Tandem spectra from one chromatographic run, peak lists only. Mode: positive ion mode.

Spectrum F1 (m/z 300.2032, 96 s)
         m/z    abundance
-------------------------
     95.0596            2
    110.0694            8
    112.0853            5
    115.0843            2
    136.0609            2
    144.0800           15
    161.1073            2
    183.1478            2
    232.8271            2
    240.2667            1
    241.1614            2
    245.1273            3
    257.2479            3
    258.2507            2
    260.8376            1
    270.1918            1
    271.1919            1
    274.8447            4
    275.1802            3
    275.2608            2
    280.8558            3
    286.1964           10
    286.8647            1
    287.2014            2
    288.8517            1
    289.1844            2
    294.8614           14
    295.1960            3
    298.1150            2
    298.1643            8
    300.2039          100

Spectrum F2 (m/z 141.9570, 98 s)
         m/z    abundance
-------------------------
     97.0746            7
     97.9648            7
     98.0943            8
    100.9278           14
    102.0457           19
    103.0520            5
    105.0403           12
    107.9514            8
    112.0205           14
    113.0268            6
    115.0530          100
    116.0560           24
    116.9787            8
    117.0588           27
    118.0671           14
    119.0823            5
    120.0441            9
    126.0444           19
    127.0523           12
    128.0561           16
    129.0505           11
    133.9600            5
    136.9572            6

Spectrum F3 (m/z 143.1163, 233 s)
         m/z    abundance
-------------------------
     95.0509           10
     97.9672           18
     99.9521            8
    101.0363           22
    102.0434           15
    105.0683           19
    115.0531          100
    115.9771            8
    115.9907            9
    116.0563           19
    117.0570           99
    117.9064            8
    118.0629           12
    118.9129            6
    118.9384            5
    119.9590           10
    120.0441           13
    126.1239           10
    126.9650           13
    128.0488           48
    128.9895            4
    129.0452           24
    129.9363            4
    130.0469           12
    130.0627           23
    132.0703           18
    141.0568           12

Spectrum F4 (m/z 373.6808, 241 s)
         m/z    abundance
-------------------------
    120.0784            7
    129.1010           18
    130.0845            7
    139.0852            9
    147.1113           24
    148.0417            4
    167.0815           55
    168.0845            4
    176.0376            6
    178.0500            7
    195.0763           43
    196.0802            5
    211.1440            7
    217.1331           33
    218.1352            6
    226.1552            6
    231.0798            5
    244.1654          100
    245.1285           10
    245.1684           12
    259.0745           35
    264.1322            7
    341.6822           33
    342.1831           12

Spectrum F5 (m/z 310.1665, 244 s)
         m/z    abundance
-------------------------
     95.0831            7
    101.1056            6
    104.0510           90
    106.0474            5
    110.0698            5
    115.0844            5
    120.0794           23
    129.1012           17
    130.0491            9
    130.0854           12
    147.1114           30
    181.0759           13
    190.8743            5
    211.1446            5
    212.1377            5
    214.2412            5
    217.1336           28
    226.1554           15
    244.1278            5
    244.1653          100
    245.1279           20
    245.1687           14
    251.1201           16
    279.1170           13
    286.1660            6
    292.2996            4
    300.1696            5
    308.1028            5
    308.3306            6

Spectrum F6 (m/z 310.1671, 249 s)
         m/z    abundance
-------------------------
    104.0511           94
    106.0469            5
    120.0796           14
    129.1011           21
    130.0486            5
    130.0845           11
    147.1114           30
    199.1156            5
    217.1326           27
    218.1354            5
    226.1544           13
    244.1653          100
    245.1285            9
    245.1671           12
    251.1208            7
    279.1147            5
    286.1637            6
    300.1707            5

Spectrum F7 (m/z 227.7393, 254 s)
         m/z    abundance
-------------------------
     95.0839           94
     96.0869           11
     97.0995           34
    105.0687            6
    107.0832            7
    109.0996           34
    110.0670            5
    110.0923            7
    115.0833           11
    121.0637           13
    123.1154           21
    125.1121            5
    130.0658            7
    132.0442            9
    134.1326            5
    144.0436           24
    144.0784           13
    145.0782           11
    147.1506            6
    155.1170            9
    160.0754            7
    181.0761           14
    181.0978           25
    183.0936           11
    183.1124           19
    186.0551          100
    186.1857            7
    187.0584            8
    199.0863           10
    209.0704            7
    210.2205           21
    211.1438            9
    211.2227            6
    224.1285            9
    224.2377           13
    225.1299            6

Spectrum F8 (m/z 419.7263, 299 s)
         m/z    abundance
-------------------------
    133.0594            6
    155.0804           13
    183.1489           12
    213.0867           11
    217.1331           11
    230.1131          100
    231.1160           10
    245.1281            9
    252.1338            9
    337.2228           28
    338.2257            5
    365.2177           24
    366.2206            5
    399.2023            9

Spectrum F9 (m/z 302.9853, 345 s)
         m/z    abundance
-------------------------
     95.0839            5
    109.0996            4
    120.0793           59
    129.1008           37
    144.0797          100
    161.1071           34
    165.1018            5
    212.0939            9
    257.1967            6
    302.9850           13

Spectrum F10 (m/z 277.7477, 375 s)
         m/z    abundance
-------------------------
     95.0840          100
     96.0788           22
     97.0632           13
     97.0998           27
    100.0740           20
    103.0532           11
    105.0675            9
    107.0456            8
    107.0830           28
    108.0865           12
    109.0710           10
    109.0996           54
    110.0697            9
    118.0650           10
    119.0845            9
    121.0999           27
    123.1152           10
    124.0741           56
    124.1072            9
    126.0902           16
    129.1001           26
    130.0647           12
    133.0999           17
    135.1143           15
    137.0734            8
    138.0886            8
    139.0871           13
    142.0844           13
    144.0786           31
    150.1236            8
    153.1269            8
    170.0799            9
    178.0275           10
    179.1180           14
    201.0496           11
    202.0495            9

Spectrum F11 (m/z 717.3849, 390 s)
         m/z    abundance
-------------------------
    120.0789            5
    169.1322            6
    183.1493            5
    197.1276            6
    215.1377            4
    229.1541           13
    230.1144           14
    244.1288           29
    245.1131          100
    246.1153           12
    281.2221           12
    296.1937            5
    310.1388            9
    326.2069           12
    326.2426            8
    342.1793            8
    344.1820            9
    381.2123           11
    409.2092           29
    425.3108            5
    439.3265            6
    440.2520           17
    455.2647            8
    472.2906            7
    477.3417           14
    480.2824            7
    508.2760           39
    509.2774           13
    555.3286            6
    583.3221           35
    584.3262           12
    607.3453           32
    608.3456            9

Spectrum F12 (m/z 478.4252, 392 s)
         m/z    abundance
-------------------------
    102.0559           12
    102.0668           13
    109.1004           12
    114.1076           11
    116.0699           36
    120.0803           23
    124.0749           15
    128.0698           22
    129.1001          100
    130.0491           15
    132.0995           15
    136.0733           16
    142.0848           15
    144.0787           32
    171.0754           16
    183.1158           14
    183.1489           29
    188.0932           10
    195.1095           16
    200.1400           44
    201.1411           11
    211.1446           17
    215.1386           54
    216.1364           17
    217.1331           13
    229.1530           70
    244.1290           18
    308.1954           17
    317.0383           29
    318.0386           14
    325.3078           12
    379.2682           12
    407.2684           15
    408.9777           15
    439.8790           11
    476.0798           14

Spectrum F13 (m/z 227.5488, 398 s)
         m/z    abundance
-------------------------
     95.0585           37
     95.0839            6
    100.0192            4
    101.0035           20
    112.0198            8
    113.0279            5
    114.0360           19
    119.0152            4
    120.0431           25
    137.0046            7
    142.0310            6
    153.0470            7
    161.0705            6
    165.0489           13
    173.0714           11
    178.0324           19
    179.0404            4
    180.0466            9
    183.0585           17
    190.0320          100
    191.0359           10
    192.0278            9
    196.0431            7
    199.0358            8
    217.0462            7
    224.0206            5

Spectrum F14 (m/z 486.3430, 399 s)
         m/z    abundance
-------------------------
    114.0897           85
    142.0851          100
    143.0880            8
    185.1646            5
    213.1594           98
    214.1621           10
    326.2439           24

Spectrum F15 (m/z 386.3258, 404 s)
         m/z    abundance
-------------------------
     95.0832            6
     98.0944            7
    105.0674            8
    120.0792           39
    121.0993            6
    129.1009           21
    132.0791           70
    135.1143            5
    143.0843            5
    144.0818            9
    147.1145            5
    171.1176            5
    188.1428          100
    189.1457            8
    217.1686            5
    231.1486           14
    245.1640           19
    273.1592           21
    277.1534           58
    333.2785            7
    368.3143            6
    386.3266           20

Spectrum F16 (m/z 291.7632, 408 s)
         m/z    abundance
-------------------------
     95.0836           10
     96.0790            6
     97.0996            7
    105.0674            6
    107.0844            8
    109.0993            9
    114.0904            7
    117.0678            6
    119.0846            6
    121.0984            5
    123.1154            5
    124.0734            7
    129.1007           11
    130.0630            9
    135.1156            4
    142.0838            5
    144.0795          100
    145.0836            9
    148.0734            6
    165.1018            4
    185.1655           19
    190.0340            7
    199.1622           20
    213.1590           31
    274.2424            5
    282.2426            6
    284.2359            6

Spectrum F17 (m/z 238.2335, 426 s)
         m/z    abundance
-------------------------
     95.0583           67
     95.0837           41
     96.0648           10
     96.0852           11
     97.0981           25
     98.1036           14
    100.0198           12
    104.9811           47
    105.0690           12
    106.9771           10
    109.1001           19
    113.0692            9
    117.0686           16
    120.0424           22
    121.0456            8
    132.9774           11
    135.1153           16
    147.1171           12
    153.1028           13
    161.1344            9
    165.0462           14
    167.0602            9
    178.0306           34
    183.0587           17
    187.1475           13
    189.0243            9
    190.0318          100
    191.0369           14
    202.0672           10
    217.0463           15
    218.0522            9
    218.1916           10
    219.1922           12
    223.0131            9
    224.0186           13
    234.2194           24

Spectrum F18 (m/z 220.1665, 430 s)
         m/z    abundance
-------------------------
     95.0831           62
     97.0974           28
     97.9883           28
    101.0590           28
    105.0667           49
    107.0454           41
    107.1002           35
    112.0186           41
    112.9889           43
    114.0902           45
    114.9486           36
    115.0053           28
    116.0726           28
    118.0380           28
    120.0427           35
    120.0794           37
    121.0622           76
    121.0994           29
    129.9480           33
    131.0991           29
    131.1157           31
    142.0666           30
    142.0800           37
    144.0773           41
    144.1339           33
    145.0998           30
    149.0205           46
    154.1266           28
    165.0522          100
    167.9766           30
    170.1936           30
    175.9802           45
    186.1260           33
    190.0313           30
    200.1020           33
    210.2093           33

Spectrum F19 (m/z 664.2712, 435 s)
         m/z    abundance
-------------------------
    120.0795            6
    121.0825            1
    159.0920           11
    160.0950            3
    177.1118            1
    244.1295            1
    259.1063            3
    260.1111            2
    276.1341            5
    277.1362            3
    298.1180            1
    306.1588            2
    307.1649            2
    326.2064            2
    328.2247            1
    334.1547            2
    335.1572            2
    349.1539            3
    350.1583            1
    361.1507            2
    363.1319            1
    407.1572            2
    423.2035            2
    424.2057            2
    445.1827            4
    503.2045            2
    526.2478            1
    547.2307            2
    593.2375            1
    620.2471           10
    621.2529            3
    636.2063            1
    646.2666            3
    647.2693            1
    662.2581            4
    664.2735          100

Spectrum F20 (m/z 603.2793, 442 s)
         m/z    abundance
-------------------------
    100.1101           19
    120.0788           27
    185.1652           15
    196.1315            7
    199.1796            8
    213.1589           21
    227.1750           13
    237.1234            7
    274.1915            4
    312.2271            4
    326.2433          100
    327.2464           21
    349.1543            5
    439.3268           54
    440.3313           17

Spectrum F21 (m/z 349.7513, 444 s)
         m/z    abundance
-------------------------
     95.0835           17
    105.0686           13
    109.0995           16
    113.0570            6
    114.0895           14
    120.0439            7
    120.0805            7
    124.0732           15
    125.0927            8
    128.0699            6
    129.1014           17
    130.0656            7
    130.1053            8
    144.0799          100
    145.0821            6
    146.0889            6
    148.0732            5
    149.1287            8
    151.0822            6
    157.0786            8
    158.0623            6
    161.1068           15
    170.1546            9
    171.1565            7
    174.0769            7
    185.1656           12
    188.0367            6
    190.0352            9
    198.1480           37
    199.1521            6
    213.1605            9
    226.1420           17
    255.1091            8
    260.1744            9
    266.2032            5
    326.2466           17

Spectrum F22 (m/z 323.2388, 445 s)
         m/z    abundance
-------------------------
     95.0833            5
    100.1103            4
    109.1001            4
    114.0875            3
    122.0924            3
    129.1028            4
    136.0743            2
    142.0842            5
    157.0982            3
    185.1636            7
    213.1584            4
    214.1609            2
    235.1828            3
    285.2820            3
    293.7639            3
    302.2718            3
    304.1789            3
    306.2522            5
    307.1983            2
    310.2800            3
    310.7921            4
    311.2855            3
    311.7504            4
    312.2279            3
    312.2589            5
    314.2022            4
    314.7076            3
    317.8986            4
    317.9320            8
    318.2668            4
    318.9330            3
    319.7971            5
    320.7562            3
    320.7837            2
    323.2393          100

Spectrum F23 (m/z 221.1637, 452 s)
         m/z    abundance
-------------------------
     95.0461            7
     95.0587           12
     95.0841           11
     97.0743            9
    101.9500            9
    103.0526           16
    105.0422           18
    112.0827            7
    114.0890            9
    115.9419           12
    115.9637           10
    118.0647           13
    119.0477           23
    121.0624            8
    121.0762           10
    124.0792           10
    128.9601           12
    130.0656            9
    130.9750            9
    133.0114           14
    137.0062            8
    143.0706            8
    143.0860            9
    149.0993            9
    160.9558            8
    163.9697            8
    165.0544           25
    178.9650            7
    183.1952           10
    191.0006           52
    191.0408            8
    195.0428            8
    207.0315          100
    208.0327           11
    209.0128           41
    209.0436            8

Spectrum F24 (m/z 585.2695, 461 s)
         m/z    abundance
-------------------------
    103.0728           10
    116.0695           13
    120.0789          100
    124.0791           14
    129.0882           12
    131.0863           20
    133.0848           48
    144.0784           14
    153.1019           11
    166.0883           11
    168.1026           17
    175.1138           14
    177.1123           23
    179.1170           15
    190.0300            9
    195.1107           14
    199.1237           12
    202.0847           19
    217.1300           15
    229.1500           17
    237.1236           28
    245.1137           11
    259.1165           21
    267.1469           10
    268.1501            9
    276.1353           31
    315.1735           13
    349.1522           11
    384.1922           12
    488.4447           11
    547.4828            9
    552.9861           10
    554.0031           10
    582.3964           47
    582.5167           44
    583.5085           59

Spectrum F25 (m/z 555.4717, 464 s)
         m/z    abundance
-------------------------
    114.0899            4
    120.0793          100
    121.0828           16
    124.0793            4
    133.0842            7
    142.0848            8
    168.1020           11
    185.1652           10
    196.1327           38
    197.1355            5
    213.1602           16
    237.1236           35
    238.1252            9
    267.1498           16
    268.1510            5
    269.1627            5
    287.1752            7
    295.1436            9
    315.1695           15
    326.2433           60
    327.2481            6
    384.1916            9
    439.3276           17
    440.3287            4
    460.4158            5
    502.4257           13
    503.4273            6
    520.4357            6
    552.4125           12
    553.4146            6
    555.4725           70

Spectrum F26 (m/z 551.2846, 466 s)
         m/z    abundance
-------------------------
    114.0901            7
    120.0792          100
    121.0838            5
    133.0852            8
    142.0857           14
    168.1029            9
    185.1645           15
    196.1328           75
    197.1358            7
    213.1592           20
    227.1752            6
    237.1229           39
    238.1250            6
    255.1694            6
    267.1493           16
    287.1762           10
    295.1432            9
    315.1699           21
    326.2433           99
    327.2466           16
    384.1904           10
    439.3275           29
    440.3320            9

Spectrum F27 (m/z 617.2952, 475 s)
         m/z    abundance
-------------------------
    102.0658           67
    103.0763           10
    109.0750           16
    114.0905           14
    115.0743            8
    120.0792           41
    124.0793           43
    129.0990           16
    131.0855           26
    133.0846          100
    142.0859           11
    144.0776           18
    146.0922           57
    147.0993           16
    159.0928           11
    168.1066            9
    170.0809           10
    173.0975            9
    174.1290           10
    177.1126           44
    187.1132           10
    190.0328           10
    190.1230           11
    191.1284           15
    199.1075            8
    229.1574            9
    229.1776           10
    235.1555           11
    244.1287           10
    259.1059           13
    263.1380            9
    276.1347           14
    285.1815           13
    334.1535           10
    340.2615           14
    615.3810            9

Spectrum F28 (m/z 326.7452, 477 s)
         m/z    abundance
-------------------------
     95.0840           13
     96.0791            6
     98.9823            4
    100.0735           36
    100.1100            4
    105.0688            5
    107.0458            5
    107.0853            6
    113.0282            4
    114.0905           52
    129.0994           10
    130.0847            8
    133.0767            5
    142.0861           10
    144.0797           13
    150.1320            7
    158.0617            5
    185.1646          100
    186.1692           12
    190.0308            7
    196.1324            8
    213.1592           37
    295.2746            5

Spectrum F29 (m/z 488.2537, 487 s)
         m/z    abundance
-------------------------
     95.0830            5
    102.0660           12
    105.0682            6
    120.0794           20
    122.0962            8
    124.0786           12
    128.0689            6
    129.1018           10
    131.0872            9
    133.0850           15
    146.0934            8
    151.0858            5
    177.1118           10
    178.0327            5
    190.0324            8
    192.1003            7
    196.0407            6
    269.1640            7
    271.0522            4
    317.0378          100
    318.0406           21
    319.0342           12
    341.0840            4
    452.6610            4

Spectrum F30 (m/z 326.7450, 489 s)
         m/z    abundance
-------------------------
     95.0841           20
     97.0975            7
     98.9829            5
    100.0732            7
    101.0037            7
    105.0675           11
    107.0840            9
    109.0994            5
    114.0893          100
    115.0935           11
    121.1005            4
    129.1007           10
    139.0382            4
    142.0857           28
    143.0707            5
    144.0819            6
    150.0368            5
    150.1284           33
    159.1186            4
    160.0729            4
    164.1251           11
    181.1092            5
    182.1190            9
    185.1645           72
    186.1661            5
    188.2293            5
    190.0333            6
    191.0364            6
    196.1322           21
    203.0813            6
    213.1599           45
    214.1616            7
    220.1654           11
    295.2000           10
    297.9054            5
    312.2246            5

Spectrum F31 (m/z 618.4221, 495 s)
         m/z    abundance
-------------------------
    101.0574           12
    102.0656           47
    109.0739           14
    120.0777            6
    124.0791           43
    129.0897           13
    131.0686           10
    131.0874           22
    133.0844          100
    134.0882           14
    144.0754            7
    146.0917           29
    147.0995           19
    151.0847           15
    153.0993           11
    155.0989            9
    158.0936            6
    168.1067           12
    173.0970            7
    173.1173            8
    175.1133           10
    177.1120           49
    180.1049            9
    183.1063            5
    190.1201            7
    191.1276           12
    193.1148            5
    195.1144            7
    197.1270           10
    199.1807            7
    217.1294            5
    221.1369            7
    224.1322            7
    227.1746           12
    233.1643            7
    235.1523            9

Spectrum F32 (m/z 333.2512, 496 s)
         m/z    abundance
-------------------------
     95.0826           13
     97.0968           17
    100.1099           43
    101.1040           11
    105.0318           10
    105.0672           33
    109.0974           34
    114.0902           28
    120.0423           24
    122.0956           14
    125.0217           11
    129.1035           16
    132.0448           11
    132.0787           14
    142.0839           16
    144.0805          100
    145.0812           61
    146.0971           12
    148.0748           36
    149.1307           11
    160.0748           15
    161.0971           10
    161.1327           11
    174.1275           30
    184.1330           24
    190.0323           58
    191.0380           15
    213.1230           12
    213.1738           12
    221.1330           10
    222.1623           11
    224.2399           17
    260.2321           10
    292.1069           12
    293.2177           11
    295.2671           10

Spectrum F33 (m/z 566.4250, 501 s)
         m/z    abundance
-------------------------
     95.0843            6
    101.0586           11
    102.0659           43
    103.0740           18
    109.0734           29
    120.0791           23
    124.0790           35
    129.0890           18
    131.0682           12
    131.0871           31
    133.0846          100
    134.0891            6
    138.0951           13
    144.0757           10
    146.0927           28
    147.0992            7
    151.0841            9
    153.1000           24
    155.1003            7
    166.0886           13
    168.1078           12
    173.1158            7
    175.0928            6
    177.1125           36
    179.0968            6
    190.1207           10
    191.1250            6
    195.1107            7
    196.1331           11
    197.1281            6
    219.1230            6
    221.1407            6
    237.1234           11
    295.1739            7
    340.2611           19
    563.4797           10

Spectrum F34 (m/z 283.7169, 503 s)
         m/z    abundance
-------------------------
     95.0839           80
     97.1007           32
     99.0799           22
    100.0736           18
    100.1076           16
    105.0680          100
    107.0828           30
    109.0984           60
    115.0711           14
    117.0883           15
    120.0799           17
    121.0992           26
    122.1016           14
    129.0994           35
    130.0627           29
    135.1176           28
    140.1078           14
    142.0846           15
    158.0004           17
    158.0634           22
    190.0319           67
    191.0395           22
    191.1155           21
    199.1793           34
    201.1781           17
    224.2359           20
    224.2615           14
    225.1934           18
    237.2306           17
    240.2310           26
    242.0798           14
    260.8820           15
    262.0151           14
    266.2455           99
    280.0956           15
    280.2665           17

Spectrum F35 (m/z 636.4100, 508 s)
         m/z    abundance
-------------------------
    101.0583           11
    102.0656           40
    103.0739           14
    109.0740           29
    116.0816            8
    117.0901            9
    124.0796           49
    129.0895           16
    131.0687            7
    131.0874           27
    131.1037            5
    133.0847          100
    134.0886           11
    138.0947           11
    144.0755            4
    146.0923           34
    147.1002           12
    151.0831            6
    153.1010           12
    160.1109            5
    165.0993            4
    168.1071           18
    173.0995            5
    173.1172            4
    175.1152           14
    177.1121           42
    178.1155            5
    190.1190            6
    191.1280           12
    204.1357            7
    219.1407            5
    221.1382           10
    265.1644            6

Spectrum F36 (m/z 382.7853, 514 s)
         m/z    abundance
-------------------------
    105.0685           37
    109.0998          100
    114.0900           70
    120.0807           34
    123.1143           61
    124.0762           39
    129.1009           96
    130.0624           48
    139.0824           30
    142.0850          100
    144.0639           74
    144.0792           89
    145.0179           29
    147.0769           40
    151.0856           58
    157.0805           65
    180.1090           39
    182.1909           52
    185.1638           43
    194.1919           29
    213.1580           45
    219.1730           44
    220.1769           45
    221.1277           37
    227.2080           30
    236.2392           54
    240.1736           29
    268.1349           41
    273.9967           29
    281.2628           30
    309.7777           30
    323.2701           29
    326.2407           86
    327.2398           30
    349.2638           32
    374.3226           29

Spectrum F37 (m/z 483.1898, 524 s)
         m/z    abundance
-------------------------
     95.0816           21
    102.0656           58
    103.0738           24
    109.0738           44
    114.0362           20
    116.0804           14
    124.0810           43
    130.0618           16
    133.0856          100
    146.0896           17
    153.1006           27
    175.1157           15
    177.1106           45
    178.1083           13
    182.1159           14
    184.1192           17
    193.1119           15
    198.1336           19
    204.8175           13
    222.0074           18
    229.1548           83
    229.7988           15
    230.1606           13
    230.9328           20
    264.8771           14
    295.0555           35
    326.2411           22
    329.2814           14
    363.1848           16
    441.3015           13
    442.3026           22
    470.2876           14
    473.8763           13
    478.0751           13
    480.4919           13
    481.2576           15

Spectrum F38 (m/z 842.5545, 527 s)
         m/z    abundance
-------------------------
    119.0840          100
    120.0873            6
    129.0535            4
    135.0791           35
    147.0643            5
    281.1382           19
    415.2110           78
    416.2144           14

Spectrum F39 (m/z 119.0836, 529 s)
         m/z    abundance
-------------------------
     95.0530            8
     99.9441           15
    102.0460           16
    103.0528           95
    103.9886            7
    104.0604          100
    105.0433           27
    105.0662           12
    106.0486           11
    110.0652            9
    115.0529           42
    115.9408            5
    116.8416            5
    117.0685           36
    119.0828           56

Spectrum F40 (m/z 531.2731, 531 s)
         m/z    abundance
-------------------------
    102.0661            7
    109.0734            7
    119.0839          100
    120.0880            8
    124.0797            6
    133.0633           11
    133.0845           16
    135.0790            5
    146.0926            4
    263.1273            9

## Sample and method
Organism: Xenorhabdus
MS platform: impact
Preparation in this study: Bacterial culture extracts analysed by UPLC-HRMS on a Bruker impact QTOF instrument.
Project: Xenorhabdus Photorhabdus GoetheUni
